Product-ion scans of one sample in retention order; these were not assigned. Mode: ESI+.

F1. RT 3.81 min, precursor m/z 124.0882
79.0531	7
80.0470	6
84.0502	8
84.9588	6
124.0865	100

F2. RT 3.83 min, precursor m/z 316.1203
105.0344	14
149.0600	100
150.0633	19

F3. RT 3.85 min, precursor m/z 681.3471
208.0956	7
266.1028	9
337.1068	69
338.1042	12
339.0664	6
343.1667	7
363.0034	6
365.1370	100
365.1911	8
366.1426	29
369.1902	7
391.1849	16
393.1869	6
411.8984	6
427.9998	6
505.0831	6
534.1065	6
556.2734	6

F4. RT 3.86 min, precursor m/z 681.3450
169.0389	7
192.1081	9
229.1017	7
331.1711	8
337.1069	73
338.1116	18
343.1644	16
365.1383	100
366.1425	37
367.1402	8
377.1981	10
397.1840	8
449.0998	9
504.1186	10
531.1649	7
535.7324	7
622.0102	7
681.3542	8

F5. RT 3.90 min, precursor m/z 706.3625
169.1642	10
187.0595	12
219.0876	11
291.1155	11
342.1858	10
361.0188	11
363.1702	12
365.1344	19
393.1133	13
438.1612	11
458.2065	100
459.2171	58
468.0841	11
492.2281	12
526.5829	11
549.6951	10
644.0312	11
706.3630	63

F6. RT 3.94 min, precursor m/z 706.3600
160.2075	6
163.0465	6
219.0912	12
295.1443	12
310.1428	8
326.1629	10
343.2307	6
365.1331	12
386.1893	10
398.1852	6
445.1722	6
450.2461	6
458.2112	100
459.2100	49
460.2211	6
509.2385	6
520.7081	8
706.3539	79

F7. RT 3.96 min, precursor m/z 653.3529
194.0818	4
223.1228	3
337.1051	100
338.1062	14
347.1978	15
348.1950	4

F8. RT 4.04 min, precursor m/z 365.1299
149.0251	33
166.0853	100
208.0994	48
213.0073	37
260.0619	52
275.1514	32
281.0916	47
296.1739	41
297.1661	34
298.1288	36
299.1399	44
321.1440	36
321.1875	33
336.7892	37
339.8989	34
343.1559	77
345.6880	75
363.1044	38

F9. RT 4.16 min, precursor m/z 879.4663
179.0050	9
260.0656	8
272.1483	8
337.1022	8
363.0085	7
374.1933	7
388.2162	7
434.2054	11
434.3223	7
435.2155	7
448.2212	7
508.2441	32
509.2616	12
629.2700	7
631.3201	59
632.3151	33
633.3336	27
879.4687	100

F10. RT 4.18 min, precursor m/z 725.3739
149.0625	18
162.0879	15
190.0927	13
192.1035	16
208.0968	100
209.1000	14
224.0889	18
310.1284	17
314.1540	16
333.1879	16
334.1874	13
343.1661	30
344.1601	15
435.2135	23
525.3043	14
591.3153	28
653.5070	13
689.1720	13

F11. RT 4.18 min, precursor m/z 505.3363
129.1031	10
166.9782	10
195.0002	8
196.1461	10
213.1017	8
228.0418	12
247.1403	11
280.0939	11
318.0955	9
383.0642	13
384.1187	10
443.1525	9
443.5146	10
453.1785	9
460.0985	10
486.1608	8
502.5478	11
505.3369	100

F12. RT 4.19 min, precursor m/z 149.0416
86.0612	14
95.0494	15
105.0168	26
105.0343	100
106.0349	14
121.0638	17
122.0216	12

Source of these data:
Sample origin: Homo sapiens
Instrument: impact
Study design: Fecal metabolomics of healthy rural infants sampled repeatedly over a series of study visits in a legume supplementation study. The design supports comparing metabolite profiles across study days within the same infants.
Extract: ethanol-water (9:1)
Material: feces
Time: day 24
Clinical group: healthy
Method: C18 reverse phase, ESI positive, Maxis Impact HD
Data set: Malawi Legume Study
